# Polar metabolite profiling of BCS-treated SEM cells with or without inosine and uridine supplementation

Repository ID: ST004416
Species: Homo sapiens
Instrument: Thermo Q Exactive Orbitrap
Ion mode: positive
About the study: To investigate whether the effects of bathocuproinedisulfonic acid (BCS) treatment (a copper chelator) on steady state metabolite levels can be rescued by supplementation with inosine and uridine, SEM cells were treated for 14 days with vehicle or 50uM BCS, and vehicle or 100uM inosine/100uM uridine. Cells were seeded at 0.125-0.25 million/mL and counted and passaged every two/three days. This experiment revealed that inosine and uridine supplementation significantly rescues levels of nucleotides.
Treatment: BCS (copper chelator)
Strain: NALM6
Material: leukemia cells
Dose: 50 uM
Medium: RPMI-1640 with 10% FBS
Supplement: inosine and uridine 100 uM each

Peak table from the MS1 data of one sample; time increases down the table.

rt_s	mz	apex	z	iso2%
376	233.065	5.9e5	-	-
376	278.123	5.8e5	-	-
376	538.004	4.7e5	1	-
376	167.081	4.4e5	-	-
376	387.102	3.7e5	-	-
376	176.038	3.3e5	-	-
376	320.078	2.4e5	-	-
376	260.112	2.1e5	-	-
376	485.071	2.0e5	-	-
376	258.072	1.9e5	-	-
376	230.113	1.8e5	-	-
376	176.092	1.6e5	-	-
376	164.092	1.6e5	-	-
376	158.096	1.5e5	-	-
376	242.066	1.4e5	-	-
376	106.050	1.4e5	-	-
376	506.257	1.3e5	-	-
376	188.055	1.3e5	-	-
376	280.074	1.2e5	-	-
376	190.071	1.2e5	-	-
377	116.105	8.1e5	-	-
377	463.088	6.6e5	-	-
377	217.118	5.3e5	-	-
377	359.253	4.1e5	-	-
377	190.107	3.5e5	-	-
377	182.048	3.4e5	-	-
377	433.108	2.9e5	-	-
377	230.066	2.9e5	-	-
377	127.050	2.8e5	-	-
377	244.094	2.7e5	-	-
377	246.061	2.7e5	-	-
377	229.082	2.6e5	-	-
377	201.051	2.4e5	-	-
377	144.065	2.1e5	-	-
377	111.055	2.1e5	-	-
377	815.465	2.1e5	-	-
377	480.115	2.0e5	-	-
377	347.097	1.9e5	-	-
377	228.098	1.7e5	-	-
377	424.108	1.6e5	-	-
377	375.091	1.6e5	-	-
377	244.081	1.4e5	-	-
377	775.602	1.3e5	-	-
377	468.389	1.2e5	-	-
377	186.095	1.1e5	-	-
378	256.092	7.0e5	-	-
378	127.076	5.1e5	-	-
378	103.039	4.6e5	-	-
378	424.089	4.2e5	-	-
378	201.087	3.3e5	-	-
378	113.023	3.1e5	-	-
378	85.028	3.0e5	-	-
378	189.123	2.7e5	-	-
378	116.056	2.3e5	-	-
378	422.337	2.0e5	-	-
378	194.102	2.0e5	-	-
378	184.060	1.9e5	-	-
378	462.092	1.7e5	-	-
378	648.193	1.7e5	-	-
378	297.081	1.7e5	-	-
378	302.087	1.3e5	-	-
378	518.257	1.3e5	-	-
378	423.092	1.2e5	-	-
378	142.086	1.2e5	-	-
378	361.123	1.1e5	-	-
380	119.049	9.8e5	-	-
380	116.038	7.9e5	-	-
380	274.103	5.4e5	-	-
380	141.018	4.2e5	-	-
380	118.077	4.1e5	-	-
380	91.054	2.9e5	-	-
380	555.112	2.8e5	-	-
380	118.065	2.6e5	-	-
380	144.096	2.6e5	-	-
380	211.169	2.4e5	-	-
380	87.044	2.3e5	-	-
380	308.133	2.1e5	-	-
380	377.088	2.0e5	-	-
380	533.131	1.9e5	-	-
380	703.010	1.7e5	-	-
380	176.139	1.7e5	-	-
380	71.012	1.7e5	-	-
380	97.028	1.6e5	-	-
380	121.065	1.5e5	-	-
380	81.045	1.4e5	-	-
380	506.347	1.4e5	-	-
380	121.062	1.0e5	-	-
381	147.044	9.1e5	-	-
381	188.101	9.0e5	-	-
381	221.113	8.4e5	-	-
381	149.044	4.3e5	-	-
381	778.515	3.6e5	-	-
381	173.081	3.2e5	-	-
381	301.032	2.9e5	-	-
381	288.076	2.1e5	-	-
381	173.044	2.1e5	-	-
381	174.076	2.0e5	-	-
381	84.508	1.9e5	-	-
381	271.061	1.8e5	-	-
381	391.123	1.8e5	-	-
